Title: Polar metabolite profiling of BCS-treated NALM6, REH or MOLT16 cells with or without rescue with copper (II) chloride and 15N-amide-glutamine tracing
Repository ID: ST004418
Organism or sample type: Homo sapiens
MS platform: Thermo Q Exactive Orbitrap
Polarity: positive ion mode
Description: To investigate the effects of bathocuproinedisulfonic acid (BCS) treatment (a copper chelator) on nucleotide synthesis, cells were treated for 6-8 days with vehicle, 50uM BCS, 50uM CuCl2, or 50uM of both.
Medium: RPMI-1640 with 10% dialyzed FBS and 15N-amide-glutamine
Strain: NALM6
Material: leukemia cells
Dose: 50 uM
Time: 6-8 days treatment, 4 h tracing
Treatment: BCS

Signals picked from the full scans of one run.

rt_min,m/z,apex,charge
19.67,358.851,8.3e4,-
19.67,436.839,7.6e4,-
19.67,124.087,7.2e4,-
19.67,938.720,7.2e4,-
19.67,416.000,6.2e4,-
19.67,854.734,6.1e4,-
19.69,226.180,5.1e5,1
19.69,224.912,2.3e5,-
19.69,312.891,1.7e5,-
19.69,186.918,1.3e5,-
19.69,268.901,1.2e5,-
19.69,144.921,1.2e5,-
19.69,708.755,1.1e5,-
19.69,562.775,1.1e5,-
19.69,668.739,1.0e5,-
19.69,730.738,1.0e5,-
19.69,770.753,9.6e4,-
19.69,690.717,9.4e4,-
19.69,624.746,9.2e4,-
19.69,330.875,8.2e4,-
19.69,836.698,6.8e4,-
19.72,478.793,5.1e5,-
19.72,584.757,2.3e5,-
19.72,518.786,2.3e5,-
19.72,228.909,1.4e5,-
19.72,624.773,1.3e5,-
19.72,686.771,1.2e5,-
19.72,646.756,1.2e5,-
19.72,496.830,1.2e5,-
19.72,602.794,1.2e5,-
19.72,144.933,1.1e5,-
19.72,540.795,9.9e4,-
19.72,748.769,8.7e4,-
19.72,190.050,8.1e4,-
19.72,752.716,8.0e4,-
19.72,414.819,7.5e4,-
19.72,480.791,7.2e4,-
19.74,372.828,8.5e5,-
19.74,412.821,6.2e5,-
19.74,456.811,2.0e5,-
19.74,600.732,1.9e5,-
19.74,434.829,1.7e5,-
19.74,534.761,1.5e5,-
19.74,374.826,1.3e5,-
19.74,558.828,1.1e5,-
19.74,518.812,1.1e5,-
19.74,662.731,1.1e5,-
19.74,640.747,1.0e5,-
19.74,578.749,9.6e4,-
19.74,664.792,9.3e4,-
19.74,706.691,8.4e4,-
19.74,196.938,7.9e4,-
19.74,684.710,7.4e4,-
19.74,786.726,7.2e4,-
19.74,870.709,7.1e4,-
19.77,494.768,3.7e5,-
19.77,350.846,3.0e5,-
19.77,239.148,1.4e5,-
19.77,616.702,1.2e5,-
19.77,618.765,1.2e5,-
19.77,702.746,1.2e5,-
19.77,596.786,1.0e5,-
19.77,556.766,1.0e5,-
19.77,680.763,9.6e4,-
19.77,678.701,9.5e4,-
19.77,138.091,8.6e4,-
19.77,580.811,8.3e4,-
19.77,724.728,7.9e4,-
19.77,802.703,6.8e4,-
19.77,746.714,6.6e4,-
19.77,716.660,6.5e4,-
19.77,700.686,6.5e4,-
19.77,740.704,6.4e4,-
19.77,762.683,6.1e4,-
19.77,764.744,5.9e4,-
19.79,388.802,6.2e5,-
19.79,428.795,4.6e5,-
19.79,510.742,3.2e5,-
19.79,574.803,1.6e5,-
19.79,512.804,1.5e5,-
19.79,472.785,1.4e5,-
19.79,534.786,1.2e5,-
19.79,696.737,1.1e5,-
19.79,718.721,1.1e5,-
19.79,550.736,1.1e5,-
19.79,634.739,1.1e5,-
19.79,160.893,1.0e5,-
19.79,430.793,9.6e4,-
19.79,656.722,9.3e4,-
19.79,415.008,9.0e4,-
19.79,412.846,8.4e4,-
19.79,184.181,7.8e4,-
19.79,496.766,7.8e4,-
19.79,780.719,7.6e4,-
19.79,594.724,7.6e4,-
19.79,202.918,6.7e4,-
19.79,240.886,6.6e4,-
19.82,366.820,2.6e5,-
19.82,80.954,2.0e5,-
19.82,202.892,1.9e5,-
19.82,450.803,1.5e5,-
19.82,328.864,1.2e5,-
19.82,390.800,1.2e5,-
19.82,734.696,1.2e5,-
19.82,512.740,9.7e4,-
19.82,446.767,9.3e4,-
19.82,566.706,7.9e4,-
19.82,572.740,7.8e4,-
19.82,694.676,7.8e4,-
19.82,160.908,7.3e4,-
19.82,818.677,7.2e4,-
19.82,756.673,6.3e4,-
19.84,444.769,3.4e5,-
19.84,324.829,2.4e5,-
19.84,550.761,1.1e5,-
19.84,632.676,1.1e5,-
19.84,428.820,1.1e5,-
19.84,144.934,8.5e4,-
19.84,648.651,7.8e4,-
19.84,610.695,7.7e4,-
19.84,368.818,6.3e4,-
19.87,404.776,4.8e5,-
19.87,526.716,2.6e5,-
19.87,488.760,1.5e5,-
19.87,612.756,1.4e5,-
19.87,650.714,1.2e5,-
19.87,160.895,1.2e5,-
19.87,244.883,9.7e4,-
19.87,164.898,9.6e4,-
19.87,528.714,8.8e4,-
19.87,672.697,7.2e4,-
19.87,796.694,6.8e4,-
19.87,176.867,6.6e4,-
19.87,834.652,6.5e4,-
19.87,812.668,6.5e4,-
19.89,212.095,7.7e5,1
19.89,260.857,2.3e5,-
19.89,344.838,1.8e5,-
19.89,466.777,1.7e5,-
19.89,504.735,1.7e5,-
19.89,590.778,1.4e5,-
19.89,195.123,1.4e5,-
19.89,406.774,1.2e5,-
19.89,750.665,1.2e5,-
19.89,251.185,9.2e4,-
19.89,156.946,8.4e4,-
19.89,119.040,8.2e4,-
19.89,170.118,8.0e4,-
19.89,626.669,7.8e4,-
19.89,588.715,7.1e4,-
19.89,176.883,6.1e4,-
19.92,216.868,8.4e5,-
19.92,338.804,8.0e5,-
19.92,382.794,3.3e5,-
19.92,250.050,1.9e5,-
19.92,180.872,1.6e5,-
19.92,399.249,1.5e5,-
19.92,444.794,1.5e5,-
19.92,728.687,1.2e5,-
19.92,666.689,1.2e5,-
19.92,712.712,1.1e5,-
19.92,160.908,1.1e5,-
19.92,688.667,7.6e4,-
19.92,116.071,6.8e4,-
19.94,96.928,6.8e5,-
19.94,460.743,2.4e5,-
19.94,340.802,2.3e5,-
19.94,218.866,1.9e5,-
19.94,542.691,1.7e5,-
19.94,606.752,1.6e5,-
19.94,460.769,1.4e5,-
19.94,422.748,1.1e5,-
19.94,462.742,8.8e4,-
19.94,212.912,7.0e4,-
19.94,608.751,6.3e4,-
19.94,178.880,6.1e4,-
19.94,710.649,6.0e4,-
19.97,119.086,4.9e5,-
19.97,300.810,4.1e5,-
19.97,420.750,3.7e5,-
19.97,123.040,2.3e5,-
19.97,360.812,1.6e5,-
19.97,356.777,1.5e5,-
19.97,528.779,1.5e5,-
19.97,566.732,1.2e5,-
19.97,520.708,1.2e5,-
19.97,239.139,1.1e5,-
19.97,558.661,1.1e5,-
19.97,582.706,1.1e5,-
19.97,376.786,9.7e4,-
19.97,682.658,8.0e4,-
19.97,850.620,7.3e4,-
19.97,660.679,6.7e4,-
19.97,704.642,6.7e4,-
19.97,630.730,6.6e4,-
19.97,478.715,6.5e4,-
19.97,414.742,5.9e4,-
19.97,620.660,5.8e4,-
